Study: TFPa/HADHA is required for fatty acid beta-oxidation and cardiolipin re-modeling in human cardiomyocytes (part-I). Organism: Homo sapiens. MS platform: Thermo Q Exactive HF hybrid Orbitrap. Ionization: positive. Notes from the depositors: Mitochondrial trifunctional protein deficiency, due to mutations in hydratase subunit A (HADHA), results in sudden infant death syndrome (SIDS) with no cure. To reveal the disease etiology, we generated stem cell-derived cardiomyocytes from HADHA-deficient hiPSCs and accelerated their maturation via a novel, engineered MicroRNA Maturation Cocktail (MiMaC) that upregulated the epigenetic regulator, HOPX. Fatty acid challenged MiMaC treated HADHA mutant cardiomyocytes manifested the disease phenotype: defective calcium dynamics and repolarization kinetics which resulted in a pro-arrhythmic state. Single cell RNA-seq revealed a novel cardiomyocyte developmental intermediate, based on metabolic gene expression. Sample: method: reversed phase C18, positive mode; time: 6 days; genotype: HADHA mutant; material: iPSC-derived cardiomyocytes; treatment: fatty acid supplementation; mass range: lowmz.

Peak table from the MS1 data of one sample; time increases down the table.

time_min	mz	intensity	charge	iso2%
0.04	138.128	8.0e4	-	-
0.07	218.151	7.8e4	-	-
0.08	130.161	8.1e4	-	-
0.08	217.966	7.6e4	-	-
0.09	135.084	1.4e5	-	-
0.11	210.312	6.6e4	-	-
0.11	324.893	4.9e4	-	-
0.14	214.954	1.0e5	-	-
0.14	213.230	9.6e4	-	-
0.14	210.316	7.6e4	-	-
0.15	165.113	8.9e4	-	-
0.16	404.839	6.6e4	-	-
0.18	196.155	7.4e4	-	-
0.18	217.961	6.0e4	-	-
0.18	210.321	5.6e4	-	-
0.19	214.115	7.0e4	-	-
0.20	198.196	8.0e4	-	-
0.20	196.183	7.8e4	-	-
0.20	211.193	5.9e4	-	-
0.20	153.139	5.4e4	-	-
0.21	220.051	4.8e4	-	-
0.21	255.944	4.7e4	-	-
0.22	213.160	5.0e4	-	-
0.23	351.256	4.6e4	-	-
0.24	217.951	9.1e4	-	-
0.25	210.330	5.9e4	-	-
0.26	214.070	1.8e5	-	-
0.26	214.145	9.1e4	-	-
0.26	237.076	7.9e4	-	-
0.27	241.227	9.8e4	-	-
0.29	214.030	1.3e5	-	-
0.29	163.129	5.4e4	-	-
0.30	328.820	8.7e4	-	-
0.30	141.959	7.0e4	-	-
0.30	260.833	4.8e4	-	-
0.31	214.109	1.4e5	-	-
0.33	214.071	1.6e5	-	-
0.33	179.143	6.0e4	-	-
0.33	210.344	5.5e4	-	-
0.35	146.063	1.5e5	-	-
0.35	279.150	5.5e4	-	-
0.36	351.256	5.0e4	-	-
0.37	198.196	7.7e4	-	-
0.37	212.416	5.5e4	-	-
0.37	215.782	5.3e4	-	-
0.37	188.061	4.7e4	-	-
0.38	130.050	5.7e4	-	-
0.39	258.150	1.2e5	-	-
0.39	218.920	1.1e5	-	-
0.39	206.894	8.2e4	-	-
0.39	294.866	8.1e4	-	-
0.39	140.068	6.0e4	-	-
0.39	256.820	5.3e4	-	-
0.39	348.877	4.8e4	-	-
0.40	178.095	1.3e5	-	-
0.40	157.170	9.1e4	-	-
0.40	159.027	8.4e4	-	-
0.40	291.070	7.2e4	-	-
0.40	166.086	6.1e4	-	-
0.40	414.868	5.4e4	-	-
0.41	239.149	2.3e5	-	-
0.41	151.096	1.9e5	-	-
0.41	300.201	1.7e5	-	-
0.41	175.119	1.5e5	-	-
0.41	344.228	1.5e5	-	-
0.41	139.050	1.0e5	-	-
0.41	246.170	9.2e4	-	-
0.41	173.078	8.9e4	-	-
0.41	240.180	6.0e4	-	-
0.41	152.071	5.2e4	-	-
0.41	146.154	1.9e5	-	-
0.41	123.055	1.5e5	-	-
0.41	256.175	9.6e4	-	-
0.41	432.280	6.0e4	-	-
0.42	142.004	1.2e5	-	-
0.42	214.112	1.1e5	-	-
0.44	196.156	7.1e4	-	-
0.44	461.272	5.9e4	-	-
0.44	258.115	4.7e4	-	-
0.45	172.133	7.1e4	-	-
0.45	181.163	5.3e4	-	-
0.45	247.166	4.8e4	-	-
0.48	196.183	5.6e4	-	-
0.48	177.061	4.8e4	-	-
0.49	244.191	1.8e5	-	-
0.49	226.180	1.5e5	-	-
0.49	207.159	1.1e5	-	-
0.49	189.073	4.9e4	-	-
0.50	142.004	1.2e5	-	-
0.50	214.067	9.9e4	-	-
0.50	214.116	9.5e4	-	-
0.50	198.195	7.5e4	-	-
0.50	196.155	5.3e4	-	-
0.53	213.232	1.0e5	-	-
0.53	214.953	8.4e4	-	-
0.53	122.096	6.0e4	-	-
0.53	144.138	5.7e4	-	-
0.53	260.832	5.2e4	-	-
0.53	210.312	1.1e5	-	-
0.53	214.112	1.0e5	-	-
